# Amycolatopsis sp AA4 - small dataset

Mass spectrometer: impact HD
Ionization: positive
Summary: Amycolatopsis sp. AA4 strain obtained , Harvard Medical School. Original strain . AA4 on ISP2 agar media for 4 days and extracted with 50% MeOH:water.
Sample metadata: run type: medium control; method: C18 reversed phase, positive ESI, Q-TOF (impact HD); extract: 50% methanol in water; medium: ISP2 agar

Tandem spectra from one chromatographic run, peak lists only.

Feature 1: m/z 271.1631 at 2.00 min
15-100%: 112.0594,271.1619,225.1536,228.1550,70.0330,208.1283,110.0432,86.0660,129.0774,254.1372,84.0507
0-15%: 120.0531,175.0970,136.0526,138.1036,95.0316,123.0282,85.0536,158.0715,152.0485,229.1479,72.0483

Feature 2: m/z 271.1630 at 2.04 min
15-100%: 112.0605,271.1628,70.0332,84.0502,228.1535,129.0775,110.0435,225.1547,254.1357,95.0315,208.1267
0-15%: 85.0504,97.0468,86.0667,140.0571,175.0966,130.0665,103.0257,141.0802,154.9790,158.0676,167.0940

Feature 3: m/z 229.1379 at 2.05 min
15-100%: 212.0204,158.0745,70.0326,158.0057,84.0500,143.0499,86.0673
0-15%: 108.0175,168.0591,169.0670,130.0371,157.0652,80.0179,125.0430,146.0385,120.0555,156.0593,184.0220,172.9278,129.0759,116.0450,118.0373

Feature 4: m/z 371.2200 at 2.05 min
15-100%: 129.0773,240.1185,371.2213
0-15%: 258.1304,86.0656,223.0910,197.1095,84.0506,222.1071,110.0450,229.1364,130.0799,155.0586,148.0358,141.0775,178.0513,130.0626,152.0338,195.0919,130.0263,139.0627,157.0768

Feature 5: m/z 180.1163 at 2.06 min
15-100%: 84.0507,129.0755
0-15%: 86.0676,72.0492,132.0203,162.0726,151.0971,166.1053,108.0166,136.0529,97.9390,118.0361

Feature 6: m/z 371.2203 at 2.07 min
15-100%: 129.0772,240.1189,371.2198
0-15%: 84.0509,258.1295,222.1065,86.0666,223.0923,197.1089,110.0433,136.0383,102.0262,186.1052,70.0328,156.0549,270.1693,127.0623,195.0961,169.0770,260.1836,319.1508,72.0481

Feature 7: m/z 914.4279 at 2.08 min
15-100%: 914.4263,685.3198,230.0983,614.2770,301.1385,686.3199,586.2543,515.2086
0-15%: 657.3234,497.1956,667.3100,687.3280,658.3253,325.1407,568.2363,596.2670,343.1517,587.2479,615.2722,669.3105,298.1486,487.2168

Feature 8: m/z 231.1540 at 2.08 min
15-100%: 212.0204,158.0051,158.0741,229.0473,84.0518
0-15%: 86.0674,70.0333,168.0584,108.0180,110.0443,143.0480,120.0542,125.0456,213.0245,116.0430,214.0152,80.0183,188.0313,129.0762,139.0207,160.0571,72.0508

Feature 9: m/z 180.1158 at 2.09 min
15-100%: 84.0504,130.0627
0-15%: 108.0166,85.0530,72.0495,86.0654,129.0782,162.0694,113.9346,84.9317,178.0858,123.0312,80.0176,97.9404,134.0758,120.9288,147.0913

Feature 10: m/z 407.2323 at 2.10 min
15-100%: 230.1221,323.1852,164.0851,212.1102,371.2089,129.0776,196.1143,86.0663,353.1982,324.1882
0-15%: 194.0973,210.0945,245.1678,84.0507,128.0814,231.1224,389.2194,120.0541,372.2091,170.0988,277.1798,132.0766

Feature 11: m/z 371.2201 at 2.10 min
15-100%: 129.0779,240.1188,84.0512
0-15%: 371.2186,258.1320,86.0666,70.0329,222.1071,110.0442,203.0832,186.1054,147.0893,216.1168,130.0801,223.0937,353.2038,319.1497,141.0784,152.0347,127.0621,120.0537,169.0772

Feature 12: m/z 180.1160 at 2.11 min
15-100%: 84.0502
0-15%: 108.0159,162.0678,72.0488,86.0663,136.0520,130.0621,129.0799,97.9398,144.9764,85.0546,164.0513,85.0082,180.1198,109.0164,120.0544,155.1315,138.0676,132.0550

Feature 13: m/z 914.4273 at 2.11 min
15-100%: 914.4266,685.3140,230.0981,301.1394,657.3215,686.3184,614.2780,586.2788,586.2568
0-15%: 667.3016,515.2028,615.2805,343.1542,497.1934,687.3243,414.1927,169.0755,487.2049,596.2661,384.2112,228.1197,163.0372

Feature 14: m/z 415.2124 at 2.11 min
15-100%: 229.1385,129.0764,70.0333
0-15%: 84.0507,110.0437,230.1414,159.0549,141.0424,183.1294,86.0656,245.0979,102.0275,84.0127,148.0390,199.0884,169.0756,136.0505,147.0899,130.0631,112.0500,156.0540,144.0585

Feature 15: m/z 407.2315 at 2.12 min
15-100%: 230.1220,323.1849,164.0854,212.1111,371.2089,86.0665,129.0774,196.1140,324.1888,245.1722,194.0977,353.1960,84.0514
0-15%: 210.0936,128.0803,110.0441,231.1261,84.0149,258.1197,120.0541,389.2228,199.0908

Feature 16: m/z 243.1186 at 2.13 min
15-100%: 86.0666,84.0143,84.0505,129.0770,129.0418,197.1090
0-15%: 195.0916,112.0608,110.0426,141.0811,169.1118,70.0327,175.0985,154.0588,120.0558,87.0724,69.0350,166.0720,116.0454,128.0077,142.0280,136.0571

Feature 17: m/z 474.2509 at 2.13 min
15-100%: 229.1017,129.0779,244.0772,86.0663,171.0915,159.0549,183.0926,228.1164,102.0269,187.0527,115.0239,84.0512,110.0446,141.0417,118.0605,215.1216,357.1694,329.1733,216.0825,304.1349,343.1501,187.0876

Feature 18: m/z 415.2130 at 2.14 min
15-100%: 229.1378,70.0332,159.0539,245.0966,102.0271,230.1407,129.0762
0-15%: 141.0413,84.0503,86.0665,120.0546,110.0468,183.1288,84.0140,175.0983,143.0943,136.0520,209.0757,170.0387,124.0142,173.0725,148.0358

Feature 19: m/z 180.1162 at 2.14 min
15-100%: 84.0507
0-15%: 129.0771,72.0487,136.0516,130.0609,97.9398,135.0662,162.0723,86.0670,120.0560,85.0501,131.0476,113.9404,158.0686

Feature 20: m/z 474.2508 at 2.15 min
15-100%: 129.0778,244.0775,229.1034,228.1181,86.0665,171.0928,187.0518,187.0879,102.0268,183.0930,159.0546,110.0453,115.0226,130.0263,357.1665,84.0505,247.1140,136.0510,70.0330,279.1224,229.1359,329.1707

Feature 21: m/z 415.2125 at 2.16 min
15-100%: 229.1380,70.0329,159.0546,129.0771,230.1406
0-15%: 102.0266,86.0674,141.0416,245.0985,110.0429,84.0500,187.0519,183.1273,187.0885,144.0413,181.0781,148.0363,156.0538,211.0911,130.0609,226.1051,415.2107

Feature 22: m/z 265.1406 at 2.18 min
15-100%: 120.0548,72.0487
0-15%: 166.0650,110.0445,84.0504,121.0582,116.0441,103.0264,129.0769,70.0329,136.0508

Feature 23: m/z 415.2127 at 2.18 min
15-100%: 229.1381,129.0771,159.0542,70.0327,86.0667
0-15%: 102.0267,141.0414,230.1391,110.0447,84.0505,84.0147,175.0949,183.1288,143.0947,245.0973,71.0351,169.0420,116.0429,130.0623,286.1297,211.0906,148.0385

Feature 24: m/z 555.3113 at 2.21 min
15-100%: 555.3110,244.1505,129.0769
0-15%: 331.1872,226.1390,147.0900,245.1535,130.0605,157.0743,197.1095,70.0334,84.0507,227.1429,312.1476,203.0816,537.2977,226.1059,288.1088,225.1061,313.1768,86.0662,136.0510

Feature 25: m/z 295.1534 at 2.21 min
15-100%: 136.0516,84.0508,129.0774,119.0232,91.0254
0-15%: 86.0663,137.0560,110.0465,197.0203,92.0291,118.0396,84.0143,130.0394,159.0680,168.0902,120.0559,130.0623,151.0087,115.0612,70.0329,122.0440,112.0590

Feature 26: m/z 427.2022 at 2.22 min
15-100%: 343.1558,216.1062,129.0769,150.0683,198.0936,84.0497,229.1395,217.1042,110.0446,391.1766,86.0673,166.0651,344.1599,183.1293,244.0832,182.0971,70.0340,175.0983,373.1720,136.0540,120.0549
0-15%: 314.1602

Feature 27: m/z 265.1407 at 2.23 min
15-100%: 120.0548,72.0487
0-15%: 166.0650,103.0261,116.0441,121.0584,84.0503,70.0323,129.0781,110.0447

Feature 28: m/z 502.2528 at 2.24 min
15-100%: 129.0775,500.2712,265.1419,215.0853,120.0396,187.0883,72.0485,166.0652,86.0670,186.1030,407.2209,201.1039,84.0511,310.1628,215.1202,244.0782,213.1054,387.1875,197.1084,263.1257,259.1039,169.0764

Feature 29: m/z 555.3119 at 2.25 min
15-100%: 555.3119,244.1511,553.3082,129.0773,288.1069,147.0890,226.1389,331.1883,86.0662,70.0331,157.0774
0-15%: 197.1105,84.0501,110.0445,245.1541,209.0737,158.0708,155.0591,130.0611,136.0531,537.3023,181.0778

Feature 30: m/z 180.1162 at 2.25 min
15-100%: 84.0510,135.0676,98.9465,110.9482,116.9590,163.0644,136.0749,121.0490,170.9749,128.9600
0-15%: 129.0763,122.0566,72.0488,158.9757,176.9871,86.0668,130.0636,152.9621,94.0368,134.9736,137.0887,140.9622

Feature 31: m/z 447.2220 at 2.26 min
15-100%: 183.1296,110.0443,211.1263,70.0328,252.0949,323.1720,381.1419,351.1670,129.0773
0-15%: 224.0965,86.0664,285.0072,195.0676,155.9893,167.0711,436.2628,267.0962,229.1380,184.1323,447.2202,324.1217,178.1149

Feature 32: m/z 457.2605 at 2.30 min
15-100%: 245.0977
0-15%: 185.1452,246.1012,70.0330,203.0841,86.0665,129.0772,229.1380,72.0490

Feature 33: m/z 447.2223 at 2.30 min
15-100%: 183.1288,129.0774,110.0441,211.1269,70.0328,252.0932,323.1719,86.0663,285.0081,447.2233,136.0506,254.0882,84.0507,155.9889,229.1378,245.0960,184.1308,217.0646,201.1045,173.1069
0-15%: 167.0679,224.0956

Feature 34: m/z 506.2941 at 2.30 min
15-100%: 310.1651,213.1054,407.2220,197.1097,195.0947,169.1129,311.1681,129.0779,126.0304
0-15%: 70.0330,408.2223,214.1092,294.1670,167.0972,506.2923,86.0667,110.0444,279.1227,116.0443,98.0325,201.1042,84.0505

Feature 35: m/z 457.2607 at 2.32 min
15-100%: 245.0979
0-15%: 185.1452,70.0330,246.1003,86.0662,129.0768,72.0488,229.1373,148.0372

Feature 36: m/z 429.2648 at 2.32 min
15-100%: 203.0842,86.0666,70.0330
0-15%: 166.0648,199.1615,204.0872,116.0443,217.1004,129.0771,110.0444,120.0548,267.1192,84.0505,291.1209,200.1659,84.0140,136.0513,130.0603,215.1205

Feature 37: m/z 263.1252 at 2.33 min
15-100%: 120.0549,116.0439
0-15%: 103.0267,84.0504,70.0332,121.0574,129.0774,110.0440,136.0367,86.0668

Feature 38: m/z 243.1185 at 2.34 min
15-100%: 86.0667,84.0139,84.0504,197.1098
0-15%: 129.0773,129.0406,132.0773,110.0451,70.0327,69.0373,85.0181,87.0684,120.0536

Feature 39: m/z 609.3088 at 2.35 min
15-100%: 143.0942,171.0919,607.2775,129.0779,147.0898,347.2198,606.3048,86.0659,609.3059,202.0639,203.0860,110.0454,235.0901,217.1000
0-15%: 244.1161,258.1291,229.1430,214.0553,145.0267,197.1089,532.3059,243.1175

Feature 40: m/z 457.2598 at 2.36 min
15-100%: 129.0773,245.0980,86.0670,110.0437,70.0324,136.0516,84.0507,215.1206,229.1390,147.0906,203.0852,187.0896,156.0526,199.0880,130.0622,183.1314,185.1461,246.1010,102.0282,197.1111
0-15%: 201.1042,155.0589

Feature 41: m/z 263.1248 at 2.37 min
15-100%: 120.0547,116.0441
0-15%: 103.0260,70.0330,84.0504,121.0580,129.0777,110.0441

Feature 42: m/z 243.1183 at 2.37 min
15-100%: 86.0663,84.0141,84.0508,129.0770
0-15%: 70.0333,69.0374,110.0429,116.0439,129.0405,112.0603,103.0269,132.0792,79.0240,231.1074,91.0237,72.0487,167.0667,100.0477,195.0943,197.1085,130.0823,131.0249

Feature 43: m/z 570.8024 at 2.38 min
15-100%: 129.0774,570.8012,559.2813,84.0507,454.2618,568.2661
0-15%: 323.1833,569.2796,560.2879,487.2125,542.2521,229.1027,110.0439,215.1192,147.0545,183.1280,86.0663,229.1390,230.0980,136.0518,197.1087,488.2210

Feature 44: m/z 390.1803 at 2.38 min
15-100%: 129.0768,84.0506,86.0663,130.0619,388.1997,110.0432,196.0785,147.0897,102.0264,197.1091,168.0808,120.0551,214.0899,70.0331,136.0504,84.0134,175.0981,72.0485,130.0246,132.0760
0-15%: 116.0451,129.0399

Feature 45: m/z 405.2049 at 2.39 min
15-100%: 129.0773,86.0663,84.0511,323.1865,110.0438,230.1216,164.0847,136.0383,201.1044,70.0340,120.0545,130.0610,84.0142
0-15%: 240.1151,227.0955,212.1131,72.0486,147.0897,175.0987,196.1142,143.0952,112.0593

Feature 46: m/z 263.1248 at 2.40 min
15-100%: 120.0549,116.0442
0-15%: 103.0263,70.0328,121.0585,84.0508,129.0764,93.0406,110.0444

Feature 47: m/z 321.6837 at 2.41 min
15-100%: 129.0776,186.1042,245.0972,84.0513,267.1667,70.0330,285.1777,86.0663,110.0444,120.0545,227.0858,102.0274
0-15%: 130.0256,256.1499,197.1461,183.1292,148.0360,84.0142,270.1684,139.0613,181.1135,136.0503

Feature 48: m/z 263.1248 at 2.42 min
15-100%: 120.0547,116.0442,84.0505
0-15%: 103.0266,129.0769,70.0328,121.0587,130.0629,110.0430,86.0666,93.0406

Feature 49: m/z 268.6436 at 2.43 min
15-100%: 129.0772,84.0503,86.0665,120.0552
0-15%: 240.1196,110.0438,130.0800,84.0139,175.0987,136.0507,112.0583,222.1088,139.0634,258.1343,157.0857,195.0933,147.0895,155.0620,115.0600,130.0659,102.0271

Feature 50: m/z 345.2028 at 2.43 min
15-100%: 86.0667,187.0880,233.0969,198.0576,129.0771,201.1047,127.0615,152.0479,183.0931,229.1010,173.0720,141.0780,118.0595,343.1874,84.0514
0-15%: 110.0436,72.0493,212.0748,166.0644,169.0762,215.0853,120.0548

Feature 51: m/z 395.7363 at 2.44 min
15-100%: 244.1506,169.0760,129.0773,86.0668,120.0545,141.0792,70.0331,339.1918,183.1293,337.1760,266.1352,187.1247,84.0507,147.0889,245.1532,226.1375
0-15%: 136.0511,110.0446,211.1259,315.1926,182.0625,130.0614

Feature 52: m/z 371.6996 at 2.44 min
15-100%: 129.0774,215.1210,110.0441,70.0324,84.0503,86.0669,136.0510
0-15%: 72.0487,201.1045,245.0976,156.0555,253.1482,147.0897,120.0541,130.0622,216.1230,175.0963,138.0418,186.1050,141.0788,102.0270,166.0683

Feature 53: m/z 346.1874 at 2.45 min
15-100%: 86.0666,187.0883,233.0966,152.0479,118.0603,201.1046,198.0570
0-15%: 183.0922,173.0716,229.1027,129.0766,127.0613,84.0508,72.0486,215.0850,169.0756,141.0778,142.0619,87.0697,110.0441,88.0097,188.0929

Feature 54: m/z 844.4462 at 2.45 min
15-100%: 844.4453,602.3142
0-15%: 376.2108,603.3168,328.1409,227.0856,456.2040,275.1572,310.1293,584.3010,258.1310,230.0987,257.1467,438.1909,585.2977,199.0902,377.2150,86.0658,457.2055,345.1674,842.4465,129.0771

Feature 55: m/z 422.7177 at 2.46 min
15-100%: 129.0771,86.0663,70.0331,227.0868,217.0999,84.0504,110.0441,120.0551,199.0888,341.1401,213.1070,136.0515,389.1632,147.0891,330.6787,141.0419
0-15%: 159.0561,240.1179,258.1322,376.2092,141.0797,230.0975

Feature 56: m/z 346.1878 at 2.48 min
15-100%: 201.1051,187.0881,86.0665,72.0486,169.0756,132.0768,247.1130,141.0790,212.0742,166.0652,129.0775,215.0847,229.1015,84.0504,110.0439,183.0921,156.0792
0-15%: 142.0629,88.0088,70.0332,198.0572,130.0614

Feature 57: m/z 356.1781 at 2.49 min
15-100%: 129.0776,156.0545,110.0448,86.0665,84.0502,201.1052,136.0506,226.1017,120.0559,70.0320,141.0776,267.0946,229.1031,147.0881,72.0489,175.0989,243.1192,249.0828,318.1696,158.0696
0-15%: 196.0889,197.1069

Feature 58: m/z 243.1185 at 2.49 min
15-100%: 84.0143,86.0664,132.0772
0-15%: 197.1099,84.0512,87.0699,110.0439,227.0663,198.0802,70.0333,85.0179,129.0766

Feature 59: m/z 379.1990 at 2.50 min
15-100%: 114.0646,259.1503,129.0768,216.1063,110.0446,86.0660
0-15%: 84.0505,217.1363,70.0328,295.1512,150.0686,72.0484,198.0943,160.0749,136.0531,156.0523,115.0642,215.1209,213.1414,120.0549,180.0813,118.0591

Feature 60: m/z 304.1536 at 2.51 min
15-100%: 188.0510,146.0370,159.0699,144.0573,132.0561
0-15%: 170.0390,205.0787,129.0772,72.0489,84.0509,130.0407,189.0555,110.0443,86.0665,118.0384,70.0326,160.0719,142.0417

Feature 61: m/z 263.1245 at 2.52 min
15-100%: 120.0547,116.0441
0-15%: 103.0263,70.0330,84.0509,121.0581,136.0509,129.0775,107.0226

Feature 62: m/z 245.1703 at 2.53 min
15-100%: 86.0664,84.0503
0-15%: 70.0327,129.0769,132.0766,84.0139,112.0591,120.0549,110.0446

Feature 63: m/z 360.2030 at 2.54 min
15-100%: 197.1094,201.1047,243.1188,86.0664,129.0772,72.0490,132.0771,102.0269,180.0926,226.1018,84.0137,110.0439,84.0509,229.1022,231.1088
0-15%: 70.0328,183.0928,120.0545,215.1211,129.0401,136.0513,198.1117
